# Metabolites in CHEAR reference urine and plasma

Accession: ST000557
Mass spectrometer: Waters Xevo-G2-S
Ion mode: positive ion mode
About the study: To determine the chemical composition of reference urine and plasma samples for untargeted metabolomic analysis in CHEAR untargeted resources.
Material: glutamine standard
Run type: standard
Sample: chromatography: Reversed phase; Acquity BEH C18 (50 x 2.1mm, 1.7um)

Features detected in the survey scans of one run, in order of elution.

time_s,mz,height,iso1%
137,574.044,4.3e2,-
137,600.067,3.8e2,-
137,754.236,3.2e2,-
138,312.014,8.0e2,-
138,250.053,4.6e2,-
138,156.083,3.8e2,-
138,160.085,3.6e2,-
139,182.982,7.5e2,-
139,836.094,7.3e2,70
139,280.048,6.8e2,-
139,569.056,6.2e2,56
139,503.130,6.2e2,-
139,858.078,4.5e2,-
139,278.515,3.9e2,-
139,388.045,2.7e2,-
139,1102.124,2.4e2,-
140,279.089,7.5e2,-
140,296.011,6.4e2,-
140,171.102,3.6e2,-
140,599.073,3.5e2,-
140,658.596,3.2e2,-
140,807.078,2.7e2,-
140,808.098,2.6e2,-
140,752.178,2.3e2,-
141,292.026,7.6e2,-
141,194.517,6.4e2,-
141,585.050,6.3e2,-
141,271.539,6.2e2,-
141,229.136,5.8e2,-
141,582.060,5.0e2,-
141,172.108,3.4e2,-
141,279.045,3.2e2,-
141,526.093,3.2e2,-
141,842.143,2.3e2,-
142,236.041,7.0e2,-
142,175.034,6.5e2,-
142,292.030,6.4e2,-
142,271.024,5.3e2,-
142,413.096,4.4e2,-
143,754.166,8.9e2,-
143,814.121,7.6e2,-
143,279.095,6.9e2,-
143,186.958,6.8e2,-
144,276.051,7.7e2,-
144,372.063,7.4e2,-
144,798.134,5.2e2,-
144,598.097,4.3e2,-
144,776.213,2.8e2,-
144,128.066,2.8e2,-
145,372.073,5.7e2,-
145,238.067,5.2e2,-
145,569.040,3.8e2,-
145,756.201,3.5e2,-
145,604.060,3.1e2,-
145,843.106,2.8e2,-
145,139.988,2.7e2,-
146,291.031,8.0e2,-
146,296.047,7.1e2,-
146,755.170,5.9e2,-
146,157.086,4.1e2,-
146,397.076,3.8e2,-
146,275.001,3.1e2,-
146,833.163,3.1e2,-
146,502.089,3.0e2,-
146,814.072,2.6e2,-
146,545.080,2.6e2,-
147,254.084,7.4e2,-
147,598.065,6.5e2,-
147,273.028,3.2e2,-
147,829.121,2.7e2,-
147,852.070,2.5e2,-
147,597.093,2.0e2,-
148,350.989,7.5e2,-
148,585.058,5.8e2,-
148,155.068,4.6e2,-
148,196.516,3.6e2,-
148,301.511,3.5e2,-
149,597.071,8.7e2,-
149,184.037,8.4e2,-
149,194.115,7.9e2,-
149,186.961,7.5e2,-
149,186.529,6.5e2,-
149,523.106,5.6e2,-
149,351.000,3.4e2,-
151,279.085,7.9e2,-
151,90.529,6.0e2,-
151,172.113,4.2e2,-
151,292.021,3.8e2,-
151,160.091,3.7e2,-
151,184.987,2.5e2,-
152,597.061,6.8e2,-
152,276.043,6.4e2,-
152,503.120,5.4e2,-
152,118.081,4.9e2,-
152,820.126,2.5e2,-
152,297.026,2.4e2,-
153,239.054,7.0e2,-
153,842.114,3.6e2,-
153,364.011,3.2e2,-
154,279.101,8.3e2,-
154,272.034,7.9e2,-
154,280.043,6.8e2,-
154,604.089,5.0e2,-
154,175.030,5.0e2,-
154,194.522,4.9e2,-
154,388.039,4.7e2,-
154,503.137,3.9e2,-
154,598.045,2.2e2,-
155,569.063,8.7e2,-
155,502.111,7.8e2,-
155,525.075,3.8e2,-
155,818.114,2.5e2,-
156,279.091,9.1e2,-
156,814.112,5.5e2,-
156,525.089,5.1e2,-
156,327.984,5.1e2,-
156,301.535,3.1e2,-
156,420.155,2.6e2,-
156,807.086,1.9e2,-
156,156.082,1.8e2,-
157,501.080,6.9e2,-
157,598.089,5.9e2,-
157,396.587,4.1e2,-
157,301.523,3.7e2,-
157,754.163,3.5e2,-
157,390.095,2.6e2,-
158,102.037,8.8e2,-
158,292.015,4.4e2,-
158,297.031,4.3e2,-
158,195.524,3.9e2,-
158,200.113,3.2e2,-
159,194.526,8.8e2,-
159,170.122,5.6e2,-
159,200.123,4.7e2,-
159,168.085,4.2e2,-
159,186.962,3.9e2,-
159,541.081,3.8e2,-
159,254.088,3.7e2,-
160,138.000,5.1e2,-
160,393.204,5.0e2,-
160,604.082,5.0e2,-
160,279.036,4.3e2,-
160,184.045,3.8e2,-
160,175.039,3.6e2,-
160,314.002,2.9e2,-
160,599.067,2.7e2,-
161,279.094,9.0e2,-
161,273.041,7.8e2,-
161,239.039,5.9e2,-
161,503.132,5.7e2,-
161,397.064,4.2e2,-
161,168.076,2.7e2,-
162,547.088,8.6e2,-
162,291.029,6.2e2,-
162,585.052,6.1e2,-
162,604.073,4.3e2,-
162,601.018,3.7e2,-
162,843.122,3.4e2,-
162,221.019,3.1e2,-
162,420.144,3.0e2,-
163,372.073,8.3e2,-
163,754.208,6.2e2,-
163,255.071,4.5e2,-
163,569.107,3.8e2,-
163,570.066,3.4e2,-
163,814.149,2.7e2,-
163,178.114,2.5e2,-
163,274.086,2.0e2,-
164,413.093,5.4e2,-
164,158.973,4.7e2,-
164,399.020,4.4e2,-
164,377.046,4.1e2,-
164,526.100,3.2e2,-
164,837.106,2.6e2,-
164,752.170,2.2e2,-
165,327.976,6.9e2,-
165,182.975,5.7e2,-
165,239.049,5.4e2,-
165,364.020,2.4e2,-
166,350.982,8.5e2,-
166,502.101,6.8e2,-
166,292.024,6.3e2,-
166,776.193,3.8e2,-
166,420.153,2.2e2,-
166,194.514,1.9e2,-
166,581.079,1.8e2,-
167,503.105,5.5e2,-
167,820.114,3.0e2,-
167,842.114,3.0e2,-
167,187.042,2.8e2,-
167,260.031,2.4e2,-
168,160.087,4.0e2,-
168,598.077,3.6e2,-
168,179.026,3.3e2,-
168,806.122,2.1e2,-
169,279.078,6.1e2,-
169,279.030,4.8e2,-
169,168.082,4.1e2,-
169,754.179,3.5e2,-
169,776.141,2.5e2,-
169,598.053,2.3e2,-
169,168.019,2.0e2,-
170,312.017,7.7e2,-
170,175.035,7.0e2,-
170,254.050,6.5e2,-
170,186.949,4.8e2,-
170,413.082,4.3e2,-
170,585.020,2.4e2,-
171,502.120,9.0e2,-
171,349.171,7.9e2,-
171,259.014,6.8e2,-
171,327.981,6.6e2,-
171,390.071,4.4e2,-
171,858.076,3.5e2,-
171,395.559,3.4e2,-
171,311.991,3.4e2,-
171,390.090,3.2e2,-
171,598.098,3.0e2,-
171,624.018,1.6e2,-
172,502.110,8.0e2,-
172,547.098,6.4e2,-
172,272.019,4.2e2,-
172,569.040,2.7e2,-
172,586.057,2.5e2,-
173,195.534,4.5e2,-
173,236.077,4.3e2,-
173,175.024,3.8e2,-
173,836.110,3.3e2,-
173,798.162,2.5e2,-
174,154.066,9.2e2,-
174,350.976,6.9e2,-
174,372.057,6.1e2,-
174,278.522,4.8e2,-
174,297.041,4.4e2,-
174,585.067,4.1e2,-
174,118.096,3.9e2,-
174,171.993,3.5e2,-
175,569.051,5.8e2,-
175,814.129,3.8e2,-
175,157.089,3.5e2,-
175,776.163,3.4e2,-
175,156.080,3.0e2,-
176,372.074,8.8e2,-
176,157.082,4.6e2,-
176,597.078,4.6e2,-
176,437.240,4.4e2,-
176,186.551,4.3e2,-
176,301.520,4.0e2,-
176,157.094,3.8e2,-
177,271.044,9.0e2,-
177,186.531,8.7e2,-
177,585.039,7.1e2,-
177,570.068,2.7e2,-
178,194.115,7.4e2,-
178,158.954,6.9e2,-
178,236.038,4.4e2,-
178,139.990,4.0e2,-
178,526.107,3.3e2,-
178,842.097,2.7e2,-
179,501.142,6.0e2,-
179,158.975,5.0e2,-
179,582.076,4.4e2,-
179,236.937,3.3e2,-
179,186.971,2.2e2,-
180,254.079,8.2e2,-
180,270.048,7.7e2,-
180,195.551,5.7e2,-
180,276.058,4.3e2,-
181,279.083,8.0e2,-
181,525.092,5.8e2,-
181,271.028,5.7e2,-
181,273.041,4.7e2,-
181,541.069,3.2e2,-
181,275.073,2.4e2,-
181,776.151,2.1e2,-
182,501.089,7.1e2,-
182,130.968,3.0e2,-
183,297.034,6.9e2,-
183,184.042,5.4e2,-
183,141.962,4.3e2,-
183,350.966,3.7e2,-
183,372.048,3.2e2,-
183,776.176,2.6e2,-
185,413.092,5.7e2,-
185,141.955,4.0e2,-
185,597.064,3.0e2,-
185,236.063,1.6e2,-
186,523.099,5.1e2,-
186,111.023,4.2e2,-
186,276.042,4.1e2,-
186,364.023,3.2e2,-
186,380.001,3.1e2,-
186,585.013,2.8e2,-
187,195.523,4.6e2,-
187,102.042,4.6e2,-
187,184.148,4.3e2,-
187,503.130,4.2e2,-
187,754.184,3.5e2,-
187,377.042,2.7e2,-
187,399.014,2.7e2,-
188,90.527,9.3e2,-
188,279.102,6.4e2,-
188,172.108,5.2e2,-
188,122.548,4.2e2,-
188,210.108,3.6e2,-
188,288.911,2.7e2,-
188,601.003,2.1e2,-
189,143.997,9.0e2,-
189,582.097,6.5e2,-
189,154.061,5.1e2,-
189,175.034,5.0e2,-
189,174.956,4.2e2,-
189,337.087,3.3e2,-
190,291.022,6.7e2,-
190,195.535,5.1e2,-
190,229.126,2.9e2,-
190,503.096,2.6e2,-
190,547.118,2.3e2,-
190,337.116,2.3e2,-
191,115.057,3.2e2,-
191,291.042,2.9e2,-
191,349.179,1.8e2,-
191,587.040,1.7e2,-
192,157.085,5.8e2,-
192,288.925,5.2e2,-
192,270.054,5.0e2,-
192,236.071,3.4e2,-
192,836.090,2.7e2,-
192,221.026,2.7e2,-
192,814.118,1.5e2,-
193,275.065,5.3e2,-
193,547.082,4.8e2,-
193,154.071,4.8e2,-
193,601.022,3.7e2,-
193,184.042,3.0e2,-
193,172.947,2.9e2,-
193,111.018,2.7e2,-
193,160.094,2.6e2,-
194,525.107,8.7e2,-
194,272.027,7.0e2,-
194,364.015,4.7e2,-
194,236.030,4.4e2,-
194,523.074,3.4e2,-
194,272.045,2.7e2,-
194,275.003,2.6e2,-
194,158.004,2.6e2,-
194,168.085,2.2e2,-
195,292.018,4.9e2,-
195,175.031,4.7e2,-
195,160.086,4.5e2,-
195,155.071,2.7e2,-
195,140.072,2.7e2,-
195,157.092,2.4e2,-
195,353.979,2.2e2,-
195,541.051,1.8e2,-
196,390.079,4.8e2,-
196,604.083,3.7e2,-
196,390.042,3.3e2,-
196,541.095,2.7e2,-
196,314.004,2.2e2,-
197,139.990,5.9e2,-
197,276.044,4.7e2,-
197,184.984,4.6e2,-
197,110.020,4.4e2,-
197,312.024,2.3e2,-
197,372.092,2.0e2,-
198,172.960,5.4e2,-
198,172.108,4.9e2,-
198,279.112,3.4e2,-
198,586.048,2.7e2,-
198,171.152,1.5e2,-
199,569.072,8.7e2,-
199,157.080,5.0e2,-
199,399.030,4.2e2,-
199,525.135,2.8e2,-
199,842.112,2.3e2,-
200,184.033,4.9e2,-
200,585.056,4.4e2,-
200,297.022,2.1e2,-
200,141.981,1.8e2,-
201,437.213,9.0e2,-
201,270.022,8.5e2,-
201,271.036,7.2e2,-
201,582.112,5.0e2,-
201,569.046,4.2e2,-
201,502.137,2.8e2,-
201,273.048,2.8e2,-
202,582.088,5.1e2,-
202,143.991,4.3e2,-
202,502.121,4.2e2,-
202,144.983,2.7e2,-
203,276.049,7.6e2,-
203,168.013,3.9e2,-
203,276.067,2.5e2,-
203,146.060,2.4e2,-
204,327.987,4.6e2,-
204,597.069,3.0e2,-
204,393.207,2.6e2,-
205,143.997,9.1e2,-
205,585.041,6.7e2,-
